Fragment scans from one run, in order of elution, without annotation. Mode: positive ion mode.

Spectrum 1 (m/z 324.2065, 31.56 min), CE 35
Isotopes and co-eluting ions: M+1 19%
268.1130 <1000>

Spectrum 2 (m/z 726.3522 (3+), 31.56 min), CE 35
1973.0321 <1000> 1983.3132 <659> 1966.9493 <535> 1023.2960 <491> 1993.1825 <379> 713.8003 <319> 902.6259 <297> 1984.7135 <219> 1976.6429 <212> 1997.2844 <200> 673.3860 <195> 966.7081 <191> 1024.1040 <180> 1974.1827 <168> 1986.3640 <167> 682.7316 <167> 1971.6594 <166> 838.6494 <166> 1981.9314 <163> 666.4840 <158> 1991.2219 <158> 1957.4255 <149> 1946.9387 <141> 714.7591 <130> 1947.8295 <122> 1922.3861 <121> 1836.9020 <116> 1961.5198 <100>

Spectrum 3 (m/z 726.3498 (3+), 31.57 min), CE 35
1949.5760 <1000> 1988.4838 <643> 1888.1770 <444> 1959.4984 <311> 1877.6788 <280> 1992.3712 <263> 1989.1205 <236> 1955.9070 <208> 1985.9208 <194> 1975.4244 <171> 1994.5914 <166> 1993.5798 <115> 1023.3398 <104> 1904.1930 <97> 902.6501 <82> 1947.4701 <65> 1968.9773 <54> 1941.0789 <52> 1978.5154 <47> 1896.2096 <45> 682.7453 <44> 1973.5524 <42> 1942.8314 <40> 839.0769 <39> 847.1524 <39> 1971.7292 <37> 1882.3513 <37> 1963.2839 <37>

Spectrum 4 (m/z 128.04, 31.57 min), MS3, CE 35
109.9627 <1000>

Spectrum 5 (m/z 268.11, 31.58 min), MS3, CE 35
212.1128 <1000> 252.2629 <96>

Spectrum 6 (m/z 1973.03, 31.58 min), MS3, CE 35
1929.5696 <1000> 1944.5588 <580> 1937.5740 <545> 1866.3323 <482> 1924.1331 <453> 1889.7781 <431> 1936.8926 <413> 1968.3022 <384> 1939.1252 <345> 1869.2690 <327> 1969.7639 <289> 1954.4585 <235> 1949.0715 <230> 1899.3352 <181> 1905.4319 <170> 1960.2195 <170> 1936.1760 <156> 1840.5583 <144> 1925.1323 <138> 1888.7981 <116> 1966.2571 <115> 1910.4263 <108> 1930.4241 <106> 1956.0505 <96> 1857.0471 <88> 1862.0469 <82> 1928.1536 <75> 1906.2998 <67>

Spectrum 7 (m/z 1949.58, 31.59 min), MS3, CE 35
1903.8232 <1000> 1940.1589 <483> 1921.2781 <278> 1880.8477 <255> 1917.2478 <152> 1912.2217 <109> 1918.3860 <95> 1853.7075 <91> 1919.3796 <78> 1854.9966 <68> 1878.2952 <64> 1920.3357 <58> 1899.4207 <57> 1929.6865 <51> 1871.7788 <42> 1938.7751 <41> 1932.6724 <33>

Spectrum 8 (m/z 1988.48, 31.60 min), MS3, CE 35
1966.7556 <1000> 1945.9436 <252> 1976.0342 <238> 1931.6997 <237> 1954.2273 <224> 1959.8374 <197> 1944.1255 <144> 1977.6484 <95> 1969.9121 <91> 1983.0647 <63>

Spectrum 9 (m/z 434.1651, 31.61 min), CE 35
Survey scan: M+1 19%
127.9713 <1000> 416.2882 <54> 426.8293 <40> 424.6635 <37>

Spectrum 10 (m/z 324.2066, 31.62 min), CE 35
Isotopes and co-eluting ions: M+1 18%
268.1749 <1000> 212.1101 <30>

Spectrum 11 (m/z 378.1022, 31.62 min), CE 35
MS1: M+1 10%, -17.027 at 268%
360.7678 <1000> 369.2510 <316> 199.2107 <243> 289.0126 <125> 248.9749 <122> 342.8288 <115> 332.3556 <113> 322.1448 <95> 254.1735 <90> 278.8769 <70> 262.1605 <63> 145.1366 <58> 354.0611 <47>

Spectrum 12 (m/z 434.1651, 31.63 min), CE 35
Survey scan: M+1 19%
128.0520 <1000> 399.4877 <485> 418.2144 <417> 129.0167 <293> 302.3140 <250> 411.6615 <232> 417.0826 <213> 288.2866 <206> 287.1100 <198> 273.9324 <152> 415.1280 <80> 226.1103 <75> 320.3560 <75> 416.3836 <75> 305.8152 <69> 391.0200 <59> 373.1933 <59> 181.1015 <54>

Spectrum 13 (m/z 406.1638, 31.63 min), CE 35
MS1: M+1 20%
259.1909 <1000> 277.1711 <192> 388.2595 <78> 317.0970 <43>

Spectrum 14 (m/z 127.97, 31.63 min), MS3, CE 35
109.9030 <1000> 111.2471 <172>

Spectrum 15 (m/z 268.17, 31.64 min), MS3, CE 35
212.1099 <1000> 252.1503 <78>

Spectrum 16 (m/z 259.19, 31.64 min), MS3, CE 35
241.0305 <1000> 242.0840 <676> 142.0343 <657> 152.9728 <251> 188.0468 <214> 127.0302 <211> 175.5099 <202> 199.1589 <162> 187.0341 <121> 224.1806 <106> 156.1058 <82> 171.9516 <69> 216.0164 <65> 169.1961 <55> 93.2971 <51> 181.9437 <50> 157.9914 <46> 98.7918 <40> 115.9119 <37> 223.1214 <37> 169.8498 <32>

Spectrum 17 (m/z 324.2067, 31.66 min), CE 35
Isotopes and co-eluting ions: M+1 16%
268.2274 <1000>

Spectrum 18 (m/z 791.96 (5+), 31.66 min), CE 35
1981.1121 <1000> 1981.8741 <765> 1991.5905 <296> 1935.6691 <261> 1945.1244 <251> 1999.7625 <203> 1932.1759 <193> 1880.8146 <190> 1043.3735 <171> 1998.0950 <163> 1995.1061 <153> 1996.2346 <152> 774.1935 <143> 1960.1301 <140> 760.1086 <125> 1904.8704 <113> 1925.2806 <106> 1961.8416 <102> 842.4728 <94> 1037.7500 <83> 494.3578 <79> 1953.6461 <75> 778.1796 <61> 1993.4822 <56> 821.9495 <56> 1984.3026 <55> 750.4726 <55> 1709.9832 <54>

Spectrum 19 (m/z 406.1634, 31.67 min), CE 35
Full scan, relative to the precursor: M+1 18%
259.0902 <1000> 277.0563 <211>

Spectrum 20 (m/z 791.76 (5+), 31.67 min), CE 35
1895.4049 <1000> 1994.0168 <704> 1937.4421 <341> 1982.7260 <226> 1980.1056 <183> 1956.7777 <161> 1993.1979 <144> 1951.2122 <136> 1882.0609 <107> 1991.1384 <106> 774.1829 <98> 1992.5406 <91> 1968.8651 <77> 1907.4939 <70> 1977.4508 <65> 833.2841 <52> 1951.9552 <51> 1978.9684 <50> 1999.5950 <48> 842.6598 <46> 850.6137 <39> 1758.0382 <38> 777.9859 <35> 1918.1345 <34> 746.2376 <32> 811.8382 <31>

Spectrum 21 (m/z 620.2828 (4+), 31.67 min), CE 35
588.3796 <1000> 1876.2341 <560> 582.3030 <488> 1953.2694 <441> 1983.3048 <425> 748.9135 <385> 735.2901 <378> 611.6042 <353> 1990.2716 <326> 706.5139 <313> 584.0146 <280> 777.9852 <256> 1994.5699 <251> 749.5771 <219> 872.5853 <183> 579.6353 <177> 1951.7917 <169> 539.3019 <160> 1958.7291 <158> 1980.6989 <152> 1964.8245 <149> 1996.3502 <144> 1978.3839 <135> 1987.6085 <128> 808.1763 <123> 1985.3712 <121> 1971.1882 <118> 742.9298 <118>

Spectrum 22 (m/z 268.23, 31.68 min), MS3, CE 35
212.0917 <1000> 252.1623 <44>

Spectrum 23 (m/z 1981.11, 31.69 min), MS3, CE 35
1928.7434 <1000> 1968.0071 <993> 1827.9084 <782> 1950.3428 <774> 1976.2515 <366> 1917.0359 <357> 1842.6816 <323> 1947.3159 <312> 1948.8318 <293> 1931.3247 <276> 1909.0376 <231> 1966.6787 <195> 1911.5442 <187> 1964.5479 <166> 1883.1694 <161> 1956.7065 <144> 1977.9197 <130> 1970.1509 <120> 1854.2207 <120> 1900.5947 <107> 1892.1643 <104> 1938.9136 <101> 1949.5725 <95> 1963.7302 <90> 1798.7651 <79> 1737.0845 <78> 1979.2219 <77> 1920.5662 <73>

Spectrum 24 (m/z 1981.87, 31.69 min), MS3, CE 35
1975.6592 <1000> 1956.2581 <862> 1908.1575 <416> 1916.3831 <388> 1977.7471 <305> 1920.7356 <283> 1953.5269 <216> 1894.3313 <211> 1973.8918 <136> 1976.5425 <129> 1900.7732 <108> 1929.7542 <108> 1925.4656 <101> 1970.1941 <82> 1885.9224 <65> 1927.1179 <61> 1945.1309 <58> 1966.0037 <55> 1931.4253 <51> 1806.4941 <50> 1957.3972 <47> 1955.3337 <47> 1963.2161 <46> 1954.3738 <39> 1867.3730 <38> 1871.5454 <37> 1966.7493 <33> 1934.5422 <32>

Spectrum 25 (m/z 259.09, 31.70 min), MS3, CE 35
241.0565 <1000> 142.0475 <765> 242.0066 <557> 157.9454 <213> 116.1264 <171> 83.9301 <156> 125.9562 <124> 176.1369 <124> 170.1469 <119> 153.1419 <119> 187.7038 <113> 199.0357 <92> 155.9696 <89> 207.1554 <69> 224.1228 <56> 214.0139 <51> 93.9565 <49> 126.7177 <46> 125.2570 <46> 195.1229 <43> 181.9955 <37> 196.2951 <31>

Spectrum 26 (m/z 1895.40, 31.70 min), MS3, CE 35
1881.0201 <1000> 1879.0448 <241> 1864.9709 <225> 1851.1194 <211> 1856.3046 <156> 1852.5621 <152> 1818.9052 <147> 1352.0101 <138> 910.8718 <120> 1764.9471 <115> 1829.1903 <114> 1760.0553 <109> 1820.7410 <104> 1880.0646 <80> 1838.4777 <75> 692.6764 <73> 1866.2563 <60> 1841.8854 <59> 1738.0717 <56> 1707.1803 <54> 1877.9353 <48> 1788.2761 <47> 1863.8021 <47> 1758.9779 <44> 1831.3131 <43> 1886.0580 <39> 1753.5826 <38> 1892.6707 <35>

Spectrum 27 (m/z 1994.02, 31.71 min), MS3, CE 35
1922.9358 <1000> 1930.6868 <468> 1956.5291 <216> 1976.2444 <211> 1966.7158 <205> 1983.1521 <198> 1891.7698 <162> 1912.6956 <153> 1888.9104 <149> 1973.2285 <147> 1948.2734 <132> 1929.9519 <123> 1987.1179 <121> 1951.1904 <119> 1937.6797 <115> 1941.5664 <111> 1989.8191 <110> 1921.3889 <103> 1962.9382 <89> 1940.0859 <83> 1884.9856 <73> 1828.3618 <70> 1923.7273 <68> 1953.8647 <67> 1747.9844 <63> 1947.4336 <58> 1987.8831 <57> 1898.4009 <48>

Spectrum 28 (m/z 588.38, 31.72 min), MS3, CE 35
539.1990 <1000> 575.0305 <439> 484.2314 <272> 489.5670 <197> 572.7910 <197> 555.4996 <157> 579.0670 <154> 478.4548 <132> 561.6885 <114> 228.4004 <112> 519.3602 <112> 226.2571 <105> 468.1837 <91> 369.1915 <88> 560.2657 <72> 235.0980 <69> 575.9293 <59> 322.1098 <55> 481.4207 <51> 467.5740 <50> 426.4679 <44> 356.2383 <40> 540.7164 <38> 239.0433 <36> 562.3581 <33> 470.2265 <31>

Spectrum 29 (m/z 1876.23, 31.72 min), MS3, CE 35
1853.6208 <1000> 1849.2736 <964> 1858.8182 <562> 1754.7933 <430> 1759.0642 <347> 1832.1432 <317> 1813.7379 <218> 1845.5620 <203> 1780.1770 <164> 1852.7629 <147> 1873.3416 <128> 1869.1067 <93> 1860.1096 <91> 1798.4000 <88> 1787.8832 <76> 1828.9873 <71> 1825.0626 <69> 1060.8558 <50> 1548.6494 <43> 1602.8184 <40> 1834.0039 <33> 1870.9856 <33> 1843.9991 <31>

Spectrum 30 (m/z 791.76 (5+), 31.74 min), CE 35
1973.2552 <1000> 1956.9315 <994> 1986.6305 <815> 1987.8256 <722> 1988.6965 <705> 1979.6906 <532> 1967.4182 <449> 774.0275 <408> 1154.3057 <361> 759.9835 <343> 1936.8910 <313> 1999.8351 <305> 1155.3270 <285> 1996.9550 <281> 1991.1306 <273> 1974.3630 <250> 1998.7273 <246> 915.5838 <228> 778.5038 <213> 890.8857 <188> 823.5367 <183> 1116.8777 <174> 1043.4745 <171> 1903.7841 <169> 1941.2937 <167> 612.2059 <155> 1922.4938 <149> 1868.8621 <142>

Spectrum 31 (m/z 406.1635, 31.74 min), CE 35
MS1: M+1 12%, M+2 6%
259.1688 <1000> 277.1298 <153>

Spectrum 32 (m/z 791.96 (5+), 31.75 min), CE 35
1964.4530 <1000> 1984.6521 <635> 1990.8568 <513> 1943.8446 <352> 1959.5436 <296> 1043.5754 <279> 1994.2932 <277> 750.5703 <248> 1971.8141 <230> 862.3043 <188> 773.9387 <186> 866.2355 <178> 1958.3649 <176> 1973.3805 <163> 837.4985 <152> 774.5453 <151> 1042.8976 <146> 665.2440 <145> 709.8565 <137> 1976.8699 <136> 760.0883 <135> 1154.6169 <132> 1928.3204 <126> 778.1312 <125> 1116.7839 <122> 823.7160 <121> 1000.2883 <108> 770.6650 <104>

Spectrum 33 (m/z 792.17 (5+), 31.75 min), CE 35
1960.6107 <1000> 1980.8572 <695> 866.4471 <687> 1963.8097 <673> 1979.5125 <593> 823.5834 <411> 774.2042 <355> 1947.9158 <337> 1155.1971 <335> 759.9353 <334> 750.3741 <306> 1956.9568 <297> 778.3851 <287> 1986.6923 <276> 833.6590 <265> 1882.8597 <258> 1939.4403 <250> 799.7210 <235> 756.1802 <235> 1953.5006 <232> 1964.5101 <223> 915.3406 <214> 1765.5182 <213> 1037.2648 <205> 1879.7706 <188> 1951.3147 <173> 1116.3633 <172> 837.9639 <159>

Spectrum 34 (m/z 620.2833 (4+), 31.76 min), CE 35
1993.1700 <1000> 588.4694 <725> 1998.5173 <358> 1983.8787 <342> 1991.1342 <306> 872.7630 <278> 735.3790 <260> 1895.5846 <259> 748.7586 <257> 749.4193 <230> 579.3804 <166> 582.6433 <161> 1949.2458 <159> 778.3058 <154> 584.1575 <148> 706.1749 <133> 751.3651 <131> 611.6356 <125> 607.4874 <120> 582.0057 <111> 1901.6951 <102> 1994.7206 <98> 1996.1638 <95> 784.0951 <89> 1974.0177 <83> 1956.1746 <82> 1914.7081 <81> 1950.2288 <79>

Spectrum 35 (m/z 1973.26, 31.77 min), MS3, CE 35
1963.9861 <1000> 1954.2524 <537> 1966.5696 <465> 1947.4463 <390> 1956.2007 <204> 1969.1873 <201> 1971.7522 <192> 1939.9128 <181> 1918.0332 <177> 1883.9792 <167> 1889.3086 <151> 1925.2832 <135> 1920.5701 <91> 1956.8049 <88> 1892.6907 <84> 1909.5813 <80> 1923.2908 <76> 1960.7876 <64> 1002.2309 <58> 1967.7358 <53> 1831.2122 <51> 1969.9929 <51> 1944.0879 <43> 1718.7910 <43> 1898.9641 <42> 1938.9158 <42> 1053.4359 <42> 1831.9177 <41>

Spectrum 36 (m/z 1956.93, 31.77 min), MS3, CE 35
1941.6570 <1000> 1856.9526 <989> 1911.2178 <371> 1926.0918 <353> 1955.3420 <279> 1882.6199 <145> 1909.5203 <142> 1951.0872 <113> 1794.4167 <55> 1727.9138 <54> 1937.8176 <52> 1734.8655 <50> 1858.6016 <48> 1863.7146 <42> 574.8626 <41> 1936.2571 <39> 1793.3796 <32>

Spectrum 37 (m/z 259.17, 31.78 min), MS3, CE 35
241.0845 <1000> 242.0693 <722> 141.9400 <370> 125.9525 <273> 198.9882 <194> 158.0210 <149> 170.0736 <140> 153.0193 <133> 115.9614 <131> 126.9606 <116> 207.1576 <108> 182.0452 <108> 83.8818 <106> 188.1233 <102> 144.1003 <79> 125.2126 <78> 156.0686 <65> 187.5212 <60> 213.2050 <57> 224.3006 <50> 231.0294 <36> 99.0193 <34> 130.0800 <33> 196.0998 <32> 216.3035 <32> 161.9555 <31>

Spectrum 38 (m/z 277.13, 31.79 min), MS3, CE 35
259.0866 <1000> 192.9474 <123>

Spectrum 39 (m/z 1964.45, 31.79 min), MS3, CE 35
1960.6902 <1000> 1962.1282 <195> 1929.3130 <98> 1909.5127 <84> 1939.2798 <70> 1931.1511 <68> 1951.6467 <66> 1930.0129 <66> 1932.9619 <61> 1937.1313 <60> 1917.0740 <60> 1879.8340 <56> 1887.1550 <51> 1940.9866 <39> 1936.4338 <39> 1805.5168 <31>

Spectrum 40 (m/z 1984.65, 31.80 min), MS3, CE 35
1979.6213 <1000> 1981.1658 <94> 1975.1350 <83> 1932.7131 <63> 1974.5010 <48> 1876.0225 <42> 1965.6458 <38> 1827.2222 <37> 1909.0105 <35> 1943.1980 <33> 1971.6521 <33>

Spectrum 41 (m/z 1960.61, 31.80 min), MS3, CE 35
1939.0776 <1000> 1937.3684 <481> 1932.9651 <271> 1892.0740 <178> 1945.2075 <164> 1846.3181 <128> 1924.9487 <122> 1953.6936 <106> 1946.9670 <104> 1862.7146 <95> 1911.0837 <56> 1878.4429 <45> 1847.1841 <41> 1842.3528 <40> 1935.7515 <39> 1916.7878 <38> 1929.9927 <37>

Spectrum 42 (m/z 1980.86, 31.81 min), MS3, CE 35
1964.9856 <1000> 1971.0830 <482> 1970.0898 <412> 1971.9641 <328> 1907.2668 <305> 1963.7527 <251> 1865.7891 <181> 1965.8022 <175> 1955.7581 <171> 1894.7283 <159> 1958.4119 <144> 1967.4004 <124> 1937.8015 <118> 1779.6121 <110> 1883.1077 <100> 1861.4583 <85> 1934.9976 <80> 1826.3645 <76> 1948.7263 <74> 1959.9368 <67> 1945.0813 <63> 1854.2852 <62> 1949.4607 <62> 1918.6543 <49> 1920.7292 <47> 1941.5112 <46> 1936.3977 <45> 1919.7488 <45>

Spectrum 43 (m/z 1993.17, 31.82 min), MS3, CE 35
1983.2231 <1000> 1918.0186 <771> 1961.2031 <338> 1890.9282 <230> 1991.2578 <205> 1990.5081 <205> 1948.3232 <193> 1735.7048 <177> 1965.3640 <176> 1851.3557 <145> 1940.5933 <140> 1818.4927 <112> 1936.4058 <107> 1946.5923 <103> 1989.5095 <101> 1893.1289 <99> 1807.7581 <78> 1966.8938 <76> 1943.9844 <72> 1970.7932 <68> 1739.3379 <68> 1960.2026 <64> 1972.0972 <58> 1913.4851 <48> 1849.2935 <47> 1926.0569 <43> 1920.0969 <40> 1857.6267 <36>

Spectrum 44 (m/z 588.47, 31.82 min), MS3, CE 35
574.8060 <1000> 560.5343 <694> 446.4147 <302> 561.1346 <147> 343.2762 <105>

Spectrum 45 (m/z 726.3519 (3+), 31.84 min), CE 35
1964.6672 <1000> 1023.3198 <382> 902.7122 <275> 1024.0387 <114> 1986.1418 <114> 1935.3077 <109> 682.7894 <103> 838.6077 <100> 1957.1544 <79> 715.0123 <70> 1998.9607 <62> 713.3929 <62> 1989.6180 <60> 1988.1078 <56> 966.4436 <54> 1963.5409 <49> 666.5788 <47> 967.0671 <47> 782.3338 <45> 1015.0534 <44> 1965.2756 <43> 707.6303 <43> 676.8277 <42> 829.7154 <41> 1013.9592 <41> 673.5453 <38> 714.1465 <36> 893.7451 <36>

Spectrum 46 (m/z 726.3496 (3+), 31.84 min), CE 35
1023.2962 <1000> 966.6336 <335> 715.1275 <306> 902.4830 <294> 1964.0214 <262> 682.6491 <228> 903.1091 <183> 1993.7628 <177> 1988.9381 <164> 838.5056 <146> 673.3361 <125> 1014.4170 <125> 1998.0314 <103> 666.4864 <103> 1957.9872 <101> 1997.1051 <97> 1945.2125 <97> 781.9753 <95> 676.7221 <91> 1863.8781 <91> 709.4464 <88> 1992.4908 <83> 655.9119 <82> 893.8763 <81> 735.4995 <78> 713.3163 <76> 1976.9633 <74> 1820.1282 <74>

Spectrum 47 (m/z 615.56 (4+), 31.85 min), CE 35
1906.5261 <1000> 709.0767 <892> 592.3121 <885> 1980.6672 <880> 596.8326 <844> 742.7027 <770> 606.4761 <607> 761.7249 <511> 1929.1169 <463> 585.5684 <427> 1953.0065 <418> 684.9529 <343> 703.4222 <339> 1902.4974 <309> 1911.4769 <303> 1977.2892 <283> 589.6735 <262> 795.5254 <252> 590.3448 <234> 824.6034 <209> 657.3206 <207> 1860.1339 <202> 586.2986 <202> 571.4551 <199> 607.1420 <198> 601.8618 <178> 756.0845 <168> 733.2755 <165>

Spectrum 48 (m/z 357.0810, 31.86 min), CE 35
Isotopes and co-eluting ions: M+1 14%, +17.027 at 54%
338.9729 <1000> 315.9685 <667> 147.0155 <507> 339.8041 <333> 230.1154 <194> 311.9860 <135> 284.9499 <106> 341.3486 <99> 244.7253 <67> 282.3031 <53> 264.2078 <51> 348.3545 <38> 124.8389 <35> 291.7054 <35> 150.9928 <33>

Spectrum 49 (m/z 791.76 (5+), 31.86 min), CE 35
1933.2689 <1000> 1985.6486 <246> 1939.1077 <233> 1988.4900 <194> 1973.2216 <191> 1994.4501 <184> 1909.7614 <107> 1992.9187 <104> 1892.4857 <89> 1923.9723 <88> 1956.7081 <78> 1900.0875 <73> 1043.4336 <73> 774.2869 <64> 1996.2996 <56> 1968.2960 <56> 1980.8319 <56> 1818.5051 <55> 890.2658 <55> 1978.6617 <54> 1097.6704 <54> 1154.7117 <52> 1881.1637 <51> 770.3760 <51> 1932.4869 <45> 1998.2659 <44> 1936.1742 <43> 951.2827 <42>

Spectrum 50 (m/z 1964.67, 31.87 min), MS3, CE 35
1929.7849 <1000> 1933.9021 <683> 1924.7729 <527> 1934.7957 <468> 1944.4368 <376> 1938.0117 <316> 1867.1035 <286> 1883.5376 <264> 1925.4668 <235> 1887.0916 <234> 1959.8484 <175> 1953.7566 <145> 1917.6135 <143> 1941.9492 <137> 1933.2205 <103> 1919.2520 <81> 1955.6809 <79> 1927.6206 <75> 1962.5315 <69> 1947.2883 <69> 1923.1848 <62> 1832.2805 <60> 1857.7949 <60> 1906.2961 <55> 1928.6975 <55> 1890.7031 <50> 1868.9167 <49> 1951.3489 <47>

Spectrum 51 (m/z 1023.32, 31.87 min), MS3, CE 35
1014.2810 <1000> 1005.2893 <393> 1006.1331 <208> 992.9551 <197> 987.9915 <191> 894.2083 <137> 1001.4009 <135> 736.6603 <127> 354.1148 <127> 924.6265 <117> 941.6644 <106> 352.5247 <101> 965.6721 <100> 735.3910 <89> 959.5576 <86> 335.2205 <77> 826.8940 <67> 348.0400 <64> 908.2477 <62> 386.0239 <57> 799.1102 <57> 534.6422 <53> 834.1573 <51> 624.7963 <49> 884.4316 <49> 724.3691 <48> 773.6279 <48> 848.6779 <45>

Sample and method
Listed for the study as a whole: food metagenome, blank sample
Acquired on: LTQ-FT (Thermo Fisher Scientific)
This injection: organism: food metagenome; food: Tofu
Dataset: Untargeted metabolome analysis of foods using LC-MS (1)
